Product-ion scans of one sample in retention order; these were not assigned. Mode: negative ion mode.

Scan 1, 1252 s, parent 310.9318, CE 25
174.9553 100
153.1064 9
116.0299 7
140.0400 7

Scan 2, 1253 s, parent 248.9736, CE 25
248.9732 100
112.9844 2

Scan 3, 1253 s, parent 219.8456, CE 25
219.8451 100
160.8411 22
123.0548 11
187.0138 10
195.8921 10

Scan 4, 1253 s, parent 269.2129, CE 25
269.2123 100
174.2178 11
262.2801 11

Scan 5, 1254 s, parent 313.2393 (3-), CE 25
75.0074 100
313.2398 82
97.4757 69
244.8925 36
921.2588 24
287.4692 24
276.5251 22
112.4812 21
137.2105 19
79.7551 18

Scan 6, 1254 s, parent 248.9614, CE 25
112.9844 100

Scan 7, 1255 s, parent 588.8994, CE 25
112.9845 100
248.9602 62
258.2460 20
90.0564 18
100.0616 18
79.0978 17

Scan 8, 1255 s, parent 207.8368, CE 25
97.4780 100
103.9186 71
164.1077 67
96.4421 65
76.8553 61

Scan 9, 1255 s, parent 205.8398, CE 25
79.8857 100
137.9171 100

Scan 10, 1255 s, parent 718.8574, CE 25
242.9431 100
580.6912 69
174.9554 66
580.5963 51
228.0594 34
500.9125 33
149.9247 31
310.9311 30
153.1786 30
413.6794 26
398.2866 25
282.8224 25
365.0154 24
106.9792 23

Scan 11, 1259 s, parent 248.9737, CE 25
248.9732 100
112.9844 2

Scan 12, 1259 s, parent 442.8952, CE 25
102.9552 100
97.4761 50
253.1385 32
97.5396 27
84.5992 23

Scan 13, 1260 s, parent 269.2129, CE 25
269.2121 100
143.9685 13
247.9843 12
177.8852 10
181.1225 10

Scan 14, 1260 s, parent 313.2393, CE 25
75.0066 100
313.2378 93
244.8968 71
255.2325 51
248.9764 50
80.0093 39
114.9354 36
166.9053 34
211.0700 33
85.0699 32
103.8801 31

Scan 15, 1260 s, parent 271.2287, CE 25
271.2278 100
97.4756 20
97.4808 19
76.1378 16
141.3895 15
183.2769 13
81.3423 12

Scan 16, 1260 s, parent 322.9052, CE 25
186.9384 100
254.9267 82
186.9262 39
87.9008 13
117.8928 12
132.9131 12

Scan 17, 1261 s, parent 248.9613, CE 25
112.9845 100

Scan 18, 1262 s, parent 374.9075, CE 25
102.9553 100
97.4789 54
110.5239 23
89.6920 22
171.6136 22
103.5911 22

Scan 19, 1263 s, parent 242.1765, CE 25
242.1759 100
174.9556 62
88.2117 16
90.0306 15
116.7167 14
101.2425 14
76.3803 13

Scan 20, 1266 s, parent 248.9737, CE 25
248.9732 100
112.9844 2

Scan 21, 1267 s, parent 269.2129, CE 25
269.2121 100
189.3143 11
138.8330 11

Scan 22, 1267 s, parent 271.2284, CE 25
271.2273 100
271.1910 51

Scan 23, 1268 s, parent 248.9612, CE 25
112.9844 100

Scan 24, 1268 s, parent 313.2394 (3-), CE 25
313.2385 100
580.6105 89
75.0068 82
244.8963 68
97.4810 27
248.9713 27
449.3799 22

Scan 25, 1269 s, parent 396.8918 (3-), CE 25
97.4779 100
192.9282 88
146.9232 54
797.6346 40
186.5460 38
190.8758 37
76.8435 34

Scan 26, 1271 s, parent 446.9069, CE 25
174.9552 100
242.9434 22
248.5862 15
87.7875 13
97.4803 13
348.1806 12
139.3918 11
108.3354 11

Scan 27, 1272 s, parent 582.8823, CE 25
242.9431 100
174.9560 68
97.4784 46
396.8520 30
98.5198 27
113.2206 27
151.5018 26
146.5301 26
91.2697 24

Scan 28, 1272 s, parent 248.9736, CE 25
248.9732 100
112.9844 1

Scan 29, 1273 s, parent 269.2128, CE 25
269.2123 100
147.1751 8
184.9641 8
256.1837 8

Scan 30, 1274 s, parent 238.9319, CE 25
102.9556 100
183.8260 19
91.0455 17

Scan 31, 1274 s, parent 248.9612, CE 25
112.9844 100

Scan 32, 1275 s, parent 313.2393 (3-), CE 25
313.2391 100
75.0066 59
244.8975 41
97.4773 35
105.7214 30
114.9343 29
293.8218 28
216.5071 24
652.3937 24
86.1337 22
101.9658 20

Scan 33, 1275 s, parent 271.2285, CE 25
271.2285 100
253.1806 28
97.4759 15
97.4814 14
150.5843 12
93.6961 12
89.5430 11

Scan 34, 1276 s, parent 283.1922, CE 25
283.1919 100
219.7543 42

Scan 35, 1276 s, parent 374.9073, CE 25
102.9550 100
238.8799 47
97.4768 46
117.8419 35
108.2719 30

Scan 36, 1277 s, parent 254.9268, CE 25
186.9399 100
78.9569 16
112.9842 7
101.8984 5

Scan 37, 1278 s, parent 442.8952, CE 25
102.9550 100
238.9325 45
218.1785 38
409.7191 35
196.0086 34
161.1016 31
408.4277 29

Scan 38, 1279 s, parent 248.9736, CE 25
248.9731 100
112.9843 2

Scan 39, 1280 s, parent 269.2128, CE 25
269.2119 100
97.4785 22
215.3609 11
103.5329 10
129.8109 9
113.4241 8

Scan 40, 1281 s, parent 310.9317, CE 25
174.9553 100
146.9602 13
150.9479 6

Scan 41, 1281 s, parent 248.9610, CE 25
112.9844 100

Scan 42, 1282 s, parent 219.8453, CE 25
219.8450 100
97.4764 15
112.4103 8
123.6016 8

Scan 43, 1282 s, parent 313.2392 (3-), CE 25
75.0067 100
313.2378 91
580.5908 86
244.8972 54
97.4794 36
114.9348 36
136.3521 29
813.3923 28
113.7155 27
93.9798 27
248.9734 26
518.4724 24
84.7462 23
188.4875 22
665.9451 22

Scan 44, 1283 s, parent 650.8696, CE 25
242.9445 100
174.9549 55
535.1697 21
535.2520 19
362.3360 18
354.3593 17
435.3559 17
156.9053 16

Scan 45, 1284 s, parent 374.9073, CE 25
102.9549 100
97.4802 30
162.4063 27
107.8777 25
193.3306 20

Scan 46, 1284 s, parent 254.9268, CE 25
186.9399 100
78.9574 10
254.9259 8
112.9839 8
97.0775 7
222.1472 7
198.8851 7
243.7852 6

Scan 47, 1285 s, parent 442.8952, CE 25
102.9553 100
97.4795 55
83.8238 42
135.8860 41
106.6291 39
204.3257 38
85.7278 37
203.3896 37

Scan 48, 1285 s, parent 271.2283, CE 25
271.2271 100
176.1957 15
114.0778 14

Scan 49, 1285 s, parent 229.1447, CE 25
229.1432 100
181.8969 23

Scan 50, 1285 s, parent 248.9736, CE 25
248.9732 100
112.9843 1

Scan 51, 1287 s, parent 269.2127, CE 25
269.2119 100
179.2150 8

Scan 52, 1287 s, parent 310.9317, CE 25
174.9553 100
146.9604 9

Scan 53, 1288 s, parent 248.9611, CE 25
112.9844 100

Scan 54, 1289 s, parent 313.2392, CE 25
75.0067 100
313.2387 60
114.9349 39
244.8978 38
248.9716 30

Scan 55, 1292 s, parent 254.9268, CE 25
186.9395 100
78.9573 14
112.9848 7
254.9249 6
160.0048 6
158.0896 5

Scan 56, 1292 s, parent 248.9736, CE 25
248.9732 100
112.9844 1

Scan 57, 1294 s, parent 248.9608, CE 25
112.9844 100

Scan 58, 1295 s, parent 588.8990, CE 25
112.9841 100
248.9604 77
97.4772 46
228.4970 39
78.0012 36

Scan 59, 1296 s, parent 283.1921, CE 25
283.1930 100
101.0673 42
107.0255 36
104.9873 35

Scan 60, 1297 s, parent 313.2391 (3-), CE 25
75.0072 100
313.2383 69
580.5726 68
244.8975 48
114.9346 40
97.4778 34
248.9738 27
604.6579 22
137.8151 20
530.8766 18
580.4254 18
149.1572 18
183.0658 18
440.8036 17
172.4810 17
329.3773 17
261.2275 16

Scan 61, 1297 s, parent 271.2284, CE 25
271.2273 100
97.4812 17
89.5399 15
75.3446 15
161.3315 14
80.6907 13

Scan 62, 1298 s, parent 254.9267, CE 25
186.9398 100
222.2695 6
107.9790 6

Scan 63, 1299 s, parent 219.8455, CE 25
219.8450 100
158.8861 9
172.9050 8

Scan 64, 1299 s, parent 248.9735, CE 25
248.9732 100
112.9844 1

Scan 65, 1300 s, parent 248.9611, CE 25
112.9844 100

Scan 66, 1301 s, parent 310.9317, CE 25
174.9555 100
146.9598 16
149.0961 7

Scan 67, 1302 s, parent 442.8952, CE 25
102.9550 100
108.0949 29
290.0204 28
351.4257 26

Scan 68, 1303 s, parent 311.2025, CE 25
174.9554 100
311.1982 47
146.9598 10
231.1041 6
225.9430 5

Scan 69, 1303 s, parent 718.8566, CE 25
580.5309 100
242.9434 65
174.9557 50
310.9305 47
663.6492 33
129.9881 31
210.0818 29
623.4492 28
195.1090 26
183.9353 25

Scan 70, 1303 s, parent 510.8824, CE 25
102.9550 100
97.4774 42
97.0438 36
82.7148 33
85.9193 32

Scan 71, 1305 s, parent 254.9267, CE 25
186.9398 100
78.9571 14
177.1497 7
127.1274 7
112.9846 6

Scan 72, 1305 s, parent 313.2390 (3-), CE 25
75.0067 100
313.2394 98
244.8973 60
114.9349 45
97.4765 42
846.2405 35
507.5019 31
75.4372 28
195.0518 28
102.9238 26

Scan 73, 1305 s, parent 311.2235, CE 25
174.9553 100
146.9608 12
242.9427 7
248.7503 6
86.0682 5

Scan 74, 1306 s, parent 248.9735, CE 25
248.9732 100
112.9844 1

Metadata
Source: Homo sapiens
Acquired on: Thermo Q Exactive Orbitrap
Preparation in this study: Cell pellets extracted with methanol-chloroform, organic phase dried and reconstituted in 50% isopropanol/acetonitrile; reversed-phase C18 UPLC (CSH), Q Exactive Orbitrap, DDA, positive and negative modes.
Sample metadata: material: renal cancer cells; strain: RCC4; extract: methanol-chloroform lipid extraction; medium: DMEM with 10% fetal bovine serum; genotype: STBD1 knockdown (shSTBD1); method: negative ion mode
Dataset: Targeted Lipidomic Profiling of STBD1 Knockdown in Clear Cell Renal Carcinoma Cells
